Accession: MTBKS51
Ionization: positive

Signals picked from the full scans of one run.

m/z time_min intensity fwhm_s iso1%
542.424 12.51 3.0e1 6 -
279.163 12.52 5.1e1 12 -
151.956 12.52 3.7e1 5 -
143.963 12.52 3.5e1 30 -
115.966 12.52 3.7e1 40 -
528.410 12.54 5.0e1 5 -
644.502 12.56 3.5e1 2 -
165.987 12.56 3.2e1 18 -
223.990 12.57 4.1e1 10 -
154.993 12.57 3.0e1 4 -
182.965 12.59 6.1e1 10 -
153.953 12.59 3.1e1 5 -
101.074 12.60 4.1e1 5 -
379.312 12.60 3.3e1 9 -
556.446 12.61 5.1e1 14 -
184.989 12.62 7.4e1 7 -
512.420 12.62 4.6e1 12 -
335.278 12.64 3.4e1 6 -
139.990 12.68 8.2e1 47 -
600.471 12.68 3.7e1 20 -
140.996 12.69 3.7e1 10 -
184.986 12.70 7.8e1 13 -
143.962 12.70 4.5e1 13 -
424.359 12.70 3.6e1 12 -
512.415 12.72 4.6e1 10 -
158.965 12.74 7.8e1 43 -
111.522 12.74 5.7e1 70 -
205.089 12.74 5.0e1 21 -
335.279 12.75 3.8e1 4 -
205.086 12.77 5.3e1 10 -
498.406 12.78 3.9e1 15 -
301.142 12.78 3.2e1 9 -
556.449 12.79 4.7e1 7 -
396.344 12.79 4.5e1 4 -
335.288 12.80 2.9e1 3 -
410.359 12.81 4.2e1 3 -
484.385 12.82 6.3e1 13 -
424.359 12.82 3.3e1 4 -
600.460 12.82 3.1e1 4 -
158.005 12.83 7.1e1 44 -
